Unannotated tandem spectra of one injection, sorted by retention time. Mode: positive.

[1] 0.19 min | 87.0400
Ion m/z     norm. int.
-----------------------
72.938      13
70.066      100
59.050      23
56.965      21

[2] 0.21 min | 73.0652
Ion m/z     norm. int.
-----------------------
73.065      60
68.654      6
67.433      5
65.985      4
56.766      5
55.055      100
53.415      5
52.360      4
50.640      6
50.411      4

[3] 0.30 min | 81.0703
Ion m/z     norm. int.
-----------------------
81.070      100
79.055      55
70.070      3
65.994      3

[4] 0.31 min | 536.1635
Ion m/z     norm. int.
-----------------------
524.165     8
359.026     8
344.976     28
335.771     7
332.158     7
300.062     16
299.060     100
291.686     7
281.050     33
239.096     9
167.056     27
149.045     44
141.908     6
103.069     5
73.047      10

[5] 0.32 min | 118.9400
Ion m/z     norm. int.
-----------------------
118.943     4
102.013     12
101.060     2
100.076     3
97.008      6
92.058      2
91.055      100
90.948      23
78.997      16
73.065      4
72.938      24
59.931      2
57.071      3
56.943      6
55.055      2

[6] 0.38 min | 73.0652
Ion m/z     norm. int.
-----------------------
73.065      79
63.935      4
62.838      4
60.268      4
57.595      5
55.055      100
53.039      7
52.896      4

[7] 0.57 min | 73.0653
Ion m/z     norm. int.
-----------------------
73.065      77
57.885      3
56.050      5
55.055      100
53.416      3
53.039      5
52.693      3
50.639      4

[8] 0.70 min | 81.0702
Ion m/z     norm. int.
-----------------------
81.070      100
79.055      78

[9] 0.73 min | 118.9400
Ion m/z     norm. int.
-----------------------
118.943     14
102.013     10
101.060     4
100.113     3
97.008      10
92.058      5
91.054      100
90.948      23
79.055      2
78.997      11
73.065      3
72.938      26
60.053      2
59.050      3
57.071      2
56.943      4
50.039      2

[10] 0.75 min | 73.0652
Ion m/z     norm. int.
-----------------------
73.065      57
60.265      3
56.050      3
55.055      100
53.039      5
52.475      2

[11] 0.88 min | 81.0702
Ion m/z     norm. int.
-----------------------
81.070      100
79.055      65

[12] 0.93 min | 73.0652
Ion m/z     norm. int.
-----------------------
73.065      64
58.198      4
56.050      5
55.055      100
53.457      5
53.188      4
53.039      8
52.216      4
52.051      4
50.861      3

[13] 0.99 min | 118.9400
Ion m/z     norm. int.
-----------------------
118.944     4
102.013     3
100.112     3
97.008      4
91.054      100
90.948      20
90.026      2
81.943      2
78.998      10
72.938      21
64.909      2
56.943      5

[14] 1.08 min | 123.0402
Ion m/z     norm. int.
-----------------------
106.004     6
105.003     70
100.024     5
95.086      1
91.023      1
88.023      18
87.994      10
86.993      100
86.964      2
86.956      4
84.960      2
82.014      4
81.070      3
79.055      2
79.018      50
70.013      22
69.983      2
68.983      27
61.008      3
56.965      22

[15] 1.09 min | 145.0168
Ion m/z     norm. int.
-----------------------
130.016     64
130.008     13
129.020     100
128.950     16
128.934     22
128.019     84
112.006     44
111.010     67
110.009     66
106.004     11
105.003     19
102.022     14
101.025     19
100.939     37
100.024     23
88.991      15
88.953      91
87.994      18
86.993      30
84.960      83
84.944      24
84.012      16
83.015      19
82.929      16
82.014      27
72.938      11
68.983      14
56.965      16

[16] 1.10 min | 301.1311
Ion m/z     norm. int.
-----------------------
260.889     39
259.894     5
254.932     5
251.118     4
250.938     4
242.880     19
236.921     21
234.911     11
233.106     14
232.983     6
232.928     23
232.895     4
218.910     26
216.950     6
216.900     83
215.903     16
215.095     11
214.917     29
214.885     6
206.967     6
198.889     56
197.893     16
188.955     13
186.923     12
158.928     4
145.017     6
102.971     4
84.960      100

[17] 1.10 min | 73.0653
Ion m/z     norm. int.
-----------------------
73.065      23
70.291      1
64.479      1
63.884      1
62.869      1
62.707      1
57.442      1
56.965      100
56.248      1
55.055      26
53.039      2

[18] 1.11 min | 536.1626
Ion m/z     norm. int.
-----------------------
472.320     4
455.758     5
380.896     5
362.884     7
344.874     18
299.061     41
292.982     4
281.050     20
250.938     15
232.928     70
228.936     4
214.917     100
210.015     3
186.923     5
167.055     6
149.045     17
74.957      4
73.047      13

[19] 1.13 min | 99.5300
Ion m/z     norm. int.
-----------------------
88.023      22
82.014      3
79.018      45
70.013      15
61.008      2
56.965      100

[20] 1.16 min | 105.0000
Ion m/z     norm. int.
-----------------------
105.003     35
100.991     3
95.049      4
93.021      3
91.023      3
87.994      6
86.993      100
86.964      2
86.956      2
85.023      1
84.960      4
84.015      6
82.018      2
79.018      2
76.018      2
75.010      2
69.983      4
68.983      63
60.081      2
56.965      16

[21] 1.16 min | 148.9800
Ion m/z     norm. int.
-----------------------
131.019     6
131.001     1
130.966     3
130.932     4
130.016     2
121.028     11
114.044     3
113.963     1
112.991     2
112.006     2
105.963     3
105.039     6
103.024     2
102.970     1
102.938     6
89.940      3
86.943      4
84.960      100
84.927      3
73.065      8
71.952      6
59.050      3
56.965      3

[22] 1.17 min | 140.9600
Ion m/z     norm. int.
-----------------------
137.089     3
123.955     9
113.964     28
112.967     4
100.024     65
98.976      3
95.086      5
90.975      3
86.964      8
86.956      22
85.963      4
84.960      18
83.015      5
82.014      100
79.869      3
78.079      3
75.024      3
72.919      4
71.086      3
61.906      3
56.966      7

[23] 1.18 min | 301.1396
Ion m/z     norm. int.
-----------------------
301.140     13
260.889     44
259.893     9
250.938     4
242.879     24
241.881     4
236.920     19
234.910     17
233.105     3
232.982     5
232.928     34
232.895     4
218.910     24
216.900     77
215.902     25
215.096     5
214.917     37
214.884     9
198.889     53
197.892     12
190.916     4
188.955     4
186.923     4
163.028     4
158.927     3
145.017     4
102.970     5
84.960      100

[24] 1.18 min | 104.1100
Ion m/z     norm. int.
-----------------------
104.107     100
95.049      1
93.020      1
88.023      1
86.993      27
86.956      1
85.963      2
84.960      7
84.015      2
82.018      1
79.018      1
75.010      2
68.983      17
60.958      1
60.081      13
58.066      1
56.965      5

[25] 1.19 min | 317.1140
Ion m/z     norm. int.
-----------------------
276.954     25
265.131     6
258.944     23
258.891     35
250.939     9
248.959     12
248.901     20
247.123     7
240.881     9
237.230     5
234.885     6
232.928     92
232.873     7
230.948     23
230.892     12
229.111     6
228.989     5
214.918     100
214.901     25
212.905     8
204.932     39
203.903     6
196.891     12
186.922     63
176.939     9
158.927     9
148.819     6
84.960      66

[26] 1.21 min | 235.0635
Ion m/z     norm. int.
-----------------------
223.038     2
218.033     2
217.951     12
217.194     1
217.107     2
217.074     3
216.950     100
216.053     1
207.053     3
207.031     6
206.965     5
199.941     4
198.940     27
198.044     1
189.079     2
189.042     4
189.021     2
188.955     10
170.944     3
163.027     2
163.005     3
159.064     1
145.017     2
102.970     3
84.960      46

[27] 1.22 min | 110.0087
Ion m/z     norm. int.
-----------------------
97.029      1
90.015      2
88.023      25
87.004      5
84.960      2
79.018      42
74.976      1
72.938      1
70.013      15
69.070      3
61.008      1
59.958      1
56.965      100

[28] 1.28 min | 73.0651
Ion m/z     norm. int.
-----------------------
73.065      57
68.327      3
56.965      100
56.050      4
55.055      98
53.039      7
50.639      2

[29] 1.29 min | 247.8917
Ion m/z     norm. int.
-----------------------
237.100     9
229.075     6
224.929     19
220.906     18
220.094     10
219.090     100
204.053     5
203.059     5
202.895     17
201.080     20
193.075     28
192.910     28
186.921     4
186.896     4
179.001     8
175.064     53
174.900     30
161.096     18
149.049     8
148.817     6
148.029     4
143.001     4
131.038     18
118.078     6
114.091     20
98.975      5
90.025      4
84.960      50

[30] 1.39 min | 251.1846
Ion m/z     norm. int.
-----------------------
233.933     2
233.189     1
233.068     2
232.927     88
223.084     2
222.942     6
215.921     3
214.917     100
206.966     2
205.074     6
204.933     32
194.944     3
186.922     48
176.938     10
163.027     2
158.927     24
150.026     2
149.023     40
139.039     3
121.028     2
120.057     6
113.939     2
102.971     2
101.060     2
98.984      2
88.076      1
84.960      28
59.050      12

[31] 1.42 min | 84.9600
Ion m/z     norm. int.
-----------------------
84.960      31
78.986      1
78.033      1
72.922      2
67.055      4
67.017      7
57.034      3
56.965      100
55.083      1

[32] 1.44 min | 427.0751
Ion m/z     norm. int.
-----------------------
321.050     9
307.034     7
291.678     3
291.038     6
279.038     41
273.028     8
272.064     2
265.022     7
262.031     7
261.028     100
243.017     46
237.029     9
231.017     2
219.017     17
214.917     2
213.006     3
201.007     23
189.007     9
182.997     12
170.996     24
158.995     15
144.980     3
143.002     3
110.976     2
98.976      9
90.025      2
85.029      1

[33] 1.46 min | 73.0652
Ion m/z     norm. int.
-----------------------
73.065      67
64.424      3
61.399      3
56.965      23
56.050      4
55.055      100
53.039      5
52.724      3
51.857      2
51.289      2

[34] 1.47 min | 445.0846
Ion m/z     norm. int.
-----------------------
359.026     7
324.984     2
283.033     2
279.039     12
279.006     4
265.022     18
249.027     3
237.029     7
231.017     6
225.042     2
220.021     2
219.017     37
207.017     2
205.001     10
201.007     6
189.007     13
177.006     18
174.992     2
170.996     36
167.055     3
162.992     2
160.000     6
158.996     100
149.045     3
144.980     13
98.975      13
91.058      3
73.047      9

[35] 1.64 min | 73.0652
Ion m/z     norm. int.
-----------------------
73.065      73
65.649      2
56.050      7
55.055      100
53.419      3
53.039      5
52.717      2

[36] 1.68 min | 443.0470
Ion m/z     norm. int.
-----------------------
291.694     7
277.030     9
277.000     100
270.095     7
234.991     10
198.969     45
186.969     15
174.968     16
166.795     6
110.081     6
101.904     7

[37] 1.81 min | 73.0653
Ion m/z     norm. int.
-----------------------
73.065      84
68.535      6
64.546      6
56.050      6
55.055      100
54.388      7
54.069      6

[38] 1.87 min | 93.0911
Ion m/z     norm. int.
-----------------------
91.055      100
77.039      36
75.026      100
56.965      85

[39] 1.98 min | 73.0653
Ion m/z     norm. int.
-----------------------
73.065      85
71.207      4
60.265      5
56.050      6
55.055      100
53.039      7
52.561      3
50.640      4

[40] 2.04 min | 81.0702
Ion m/z     norm. int.
-----------------------
81.070      100
79.055      72

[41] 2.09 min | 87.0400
Ion m/z     norm. int.
-----------------------
71.050      18
70.066      100
59.050      36
56.965      19

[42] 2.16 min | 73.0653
Ion m/z     norm. int.
-----------------------
73.065      68
62.749      4
60.374      4
55.055      100
53.419      4

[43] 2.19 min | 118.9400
Ion m/z     norm. int.
-----------------------
118.943     12
102.013     10
101.060     3
100.112     4
97.008      4
91.055      100
90.948      16
78.997      10
72.938      25
72.081      2
58.074      2
57.071      2
56.965      2
56.943      11
55.054      2

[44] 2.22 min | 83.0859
Ion m/z     norm. int.
-----------------------
83.085      11
72.920      15
55.055      100
51.908      8

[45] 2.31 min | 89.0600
Ion m/z     norm. int.
-----------------------
89.060      6
72.081      17
72.045      94
61.029      100
56.050      3

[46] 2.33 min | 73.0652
Ion m/z     norm. int.
-----------------------
73.065      83
64.554      9
55.055      100

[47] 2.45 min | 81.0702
Ion m/z     norm. int.
-----------------------
81.070      100
79.055      79
53.039      4

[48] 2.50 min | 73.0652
Ion m/z     norm. int.
-----------------------
73.065      88
58.604      4
56.050      4
55.055      100
53.039      7

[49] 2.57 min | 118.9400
Ion m/z     norm. int.
-----------------------
113.936     3
102.994     3
102.013     7
91.055      100
90.948      13
83.865      2
78.998      11
77.927      2
73.065      3
72.938      19
59.050      2
57.070      3
56.943      6

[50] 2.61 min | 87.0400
Ion m/z     norm. int.
-----------------------
70.066      100
59.050      91
56.965      35

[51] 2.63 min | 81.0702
Ion m/z     norm. int.
-----------------------
81.070      100
79.055      75
53.039      4

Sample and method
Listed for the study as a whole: Bacteria, Fungi
Instrument: Q Exactive Plus
Sample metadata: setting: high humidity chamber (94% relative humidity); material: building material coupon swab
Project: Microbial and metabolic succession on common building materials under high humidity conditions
